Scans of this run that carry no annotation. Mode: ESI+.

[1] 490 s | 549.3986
156.1383:100 174.1488:61 376.2594:10 98.0965:8

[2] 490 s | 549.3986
531.5385:100 376.4371:56 532.2157:5 377.3768:4

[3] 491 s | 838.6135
751.8834:100 653.8453:72 631.7759:71 651.1314:52 208.0572:48 806.6416:32 775.7599:27 463.3819:21 778.6465:20 519.5978:17 478.5153:16 284.9247:15 462.4859:15 762.5990:14 453.4785:12 554.6930:12 741.8401:11 803.7356:11 540.4479:11 337.3549:11 808.7716:11 209.2595:10

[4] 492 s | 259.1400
217.1903:100 203.1317:26 241.2373:18 185.2336:8 137.1134:8 231.2181:7 201.1849:6 242.1670:5 199.0636:3 213.1431:3 175.1856:2

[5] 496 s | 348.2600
348.2640:100 292.2018:42 264.1340:15 306.1813:9 209.1284:4 136.0618:3 256.2635:2 222.1225:2 91.0542:2 330.2020:2 163.1114:1 274.1915:1 119.0858:1 330.2537:1 123.0795:1 149.0593:1 135.0805:1

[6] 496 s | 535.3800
142.1226:100 160.1331:91 376.2596:18

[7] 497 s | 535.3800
517.5006:100 376.3767:72 160.1865:11 142.1572:5 377.0727:4 518.2328:4

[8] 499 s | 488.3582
376.4096:100 470.4126:76 113.1174:70 362.2921:21 374.2912:19 471.4004:16 425.4693:11 428.6572:9 391.4016:7 377.4469:6 443.4839:6 414.3586:5 453.4666:5 327.2601:4 407.4650:4 456.4709:3 430.5067:3 442.4067:3 402.3942:3 432.5052:2 378.3949:2

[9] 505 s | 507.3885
395.3647:100 132.0926:62 489.4665:26 447.3665:9 490.4388:8 456.4920:8 377.4462:6 475.5014:5 462.4463:5 449.5028:4 140.1508:4 353.4108:3 444.2443:3 420.4944:3 396.2101:3 471.5006:2

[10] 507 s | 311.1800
195.1906:100 293.3239:46 237.2182:23 193.2493:10 275.2986:7 251.2719:6 255.2406:5 137.1797:4 195.9814:4 294.2708:4 279.3340:2 175.1808:2 168.9400:2 238.1135:2

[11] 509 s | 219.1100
191.2078:100 192.2341:80 201.1896:41 135.0754:20 193.1127:8 163.1363:7 150.1086:3 202.0461:3 119.1156:3 137.0718:3

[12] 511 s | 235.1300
217.2641:100 179.1931:25 189.2365:11 217.9987:7 113.1482:4 149.1091:4 167.1201:2 151.1644:2

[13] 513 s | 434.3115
377.4511:100 416.5122:24 385.1995:17 302.2879:16 402.4929:13 391.9448:13 329.9319:13 378.3136:12 363.3503:10 283.3381:6 318.3117:6 419.4851:6 320.3082:5 372.3643:5 211.2376:4 268.7914:4 289.6903:4 373.1823:4 157.1152:3 326.8470:3 355.8813:3 175.9843:3

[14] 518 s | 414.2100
397.3459:100 396.4181:91 369.3069:45 353.1810:18 312.3717:18 379.3370:17 313.3658:15 311.3878:14 354.4281:13 340.3791:12 325.3347:12 330.3868:10 295.3462:9 328.4043:8 382.3185:8 378.4377:7 356.3224:7 398.4214:7 358.1861:6 227.1943:6 367.4100:6 316.3304:6

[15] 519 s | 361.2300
304.1924:100 305.1954:81 303.1898:33 149.0597:16 219.1380:11 304.2999:9 345.2297:6 291.1890:6 319.1214:5 109.1010:4 343.2267:4 137.0962:4 277.1787:4 285.6928:3 121.1006:3 153.9932:3 253.8436:3 235.1797:3 154.0525:3 92.9423:3 357.7825:3 191.1376:3

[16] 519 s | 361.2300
304.3709:100 343.3346:55 303.3311:42 305.3243:24 344.3324:9 301.3470:8 287.3252:6 219.2018:5 315.3258:5 333.4066:5 342.4253:5 195.2066:4 329.3581:4 316.3239:3 283.3180:3 317.3643:3 325.3742:3 306.2833:3 319.3532:3 251.3145:2 285.3227:2 217.2180:2

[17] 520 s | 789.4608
604.7771:100 414.3584:69 772.6335:38 603.7836:14 771.4034:14 757.5743:6 691.7247:3 773.4496:2 605.8699:2 729.2578:2 413.5082:2

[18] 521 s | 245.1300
187.2153:100 227.2235:100 217.2233:89 203.2401:80 149.1237:49 173.1774:22 135.1304:17 161.1907:17 123.1497:16 213.2376:13 228.1735:11 218.0841:11 188.1678:10 159.1224:6 215.2570:6 151.1567:5 202.0052:5 190.0688:5 147.0063:4 204.0383:4 105.0246:3 143.1504:3

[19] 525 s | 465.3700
377.4427:100 378.4293:54 376.4503:43 447.4884:39 420.4911:24 405.4146:11 446.5015:10 407.4553:8 352.4282:8 437.4275:7 433.4291:6 363.4465:5 448.4843:5 333.3021:4 353.3963:4 364.4169:4 227.2800:4 335.3684:4 409.3065:4 401.6687:3 402.4772:3 379.2195:3

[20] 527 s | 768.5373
733.6588:100 609.7455:60 723.5508:57 683.6057:49 670.4641:49 712.6195:47 751.5664:45 329.9379:44 460.2944:39 686.9119:38 736.9684:36 622.7281:35 568.2006:33 656.7040:31 553.9471:29 669.6088:29 267.2833:27 640.6055:24 592.7842:24 556.5599:22 506.3518:22 292.3326:22

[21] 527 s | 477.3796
102.1231:100 376.3965:70 377.3678:38 209.1713:22 378.3963:12 459.4359:10 432.3092:7 460.3653:4 419.3932:4 390.3657:3 445.3835:3 417.3373:3

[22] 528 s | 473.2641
374.3696:100 455.4238:95 417.4084:45 456.3383:35 413.4001:34 441.3910:34 454.3517:28 415.3799:27 426.4560:26 427.4864:26 409.4404:24 253.2055:23 265.1597:20 370.4130:17 357.4217:14 391.3969:14 412.3839:12 341.3789:12 399.4566:11 373.4269:11 388.4026:10 283.2766:10

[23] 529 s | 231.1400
175.1797:100 189.1646:55 161.1398:54 213.2259:45 109.1352:43 203.2060:36 149.1547:30 123.1384:28 135.0824:24 147.1713:15 171.1997:12 107.1163:11 133.1700:6 157.1866:5 214.2484:5 199.2273:4 166.1926:4 184.1028:3 189.9296:3 159.0854:3 204.2343:3 93.1199:2

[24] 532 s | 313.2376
295.3494:100 283.2448:23 191.2200:13 171.1704:11 296.2478:7 151.1644:7 253.3088:7 281.2682:5 137.1356:4 257.2390:4 149.1349:4 211.0984:3 285.3443:3 294.1272:3 271.3076:2

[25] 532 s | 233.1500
233.1535:100 135.0804:47 149.0597:34 215.1430:17 205.1221:12 187.1116:8 177.0908:6 191.1065:6 175.1117:4 149.0960:4 215.1062:4 107.0492:4 205.1586:3 163.0753:3 173.0959:2 159.1169:2 177.1272:2 159.0805:2 161.0957:2 205.0859:2 189.1273:2 163.1117:2

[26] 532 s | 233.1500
215.2151:100 135.1018:53 149.0978:34 205.2054:28 187.1674:12 215.8195:11 173.2208:8 189.1862:7 135.9350:3 149.9776:3 145.1548:2 190.1276:2

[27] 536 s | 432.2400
415.3887:100 414.3239:81 387.3185:45 369.3673:27 374.3790:20 251.3179:12 267.2542:11 400.4756:10 319.3544:9 372.4576:6 390.3226:6 351.3755:6 330.3503:6 323.0379:6 321.1032:6 344.3447:5 305.2827:5 348.2182:4 123.1595:4 355.3548:4 371.7639:4 329.4055:4

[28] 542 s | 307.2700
289.2680:100 270.9399:40 140.1032:21 261.2627:15 249.2795:8 298.9848:8 223.2674:6 290.2265:5 251.2839:5 279.2784:4 141.1309:3 231.2441:3 149.1934:3 207.2218:3 205.2621:2 195.2028:2 165.2033:2 263.2801:2

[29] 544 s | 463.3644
376.4054:100 418.4106:34 446.3306:17 445.4497:14 390.4036:4 405.4520:4 377.2259:3 431.4962:3 400.4320:2 444.4469:2

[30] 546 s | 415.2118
119.1156:100 120.1246:29 295.1809:23 296.2067:21 353.4164:15 398.3893:13 371.3621:11 397.4432:9 399.3627:9 332.3275:8 127.0776:7 277.1929:6 133.0653:5 278.2736:5 279.2554:4 299.3011:4 247.2807:3 355.4164:3 209.1803:3 151.0964:3 370.3636:3 259.0607:2

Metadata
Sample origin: Homo sapiens
MS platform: LTQ Orbitrap Velos
Treatment: mock infection
Method: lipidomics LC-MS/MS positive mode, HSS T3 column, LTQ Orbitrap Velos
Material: primary human airway epithelial cells
Time: 12 h
Title: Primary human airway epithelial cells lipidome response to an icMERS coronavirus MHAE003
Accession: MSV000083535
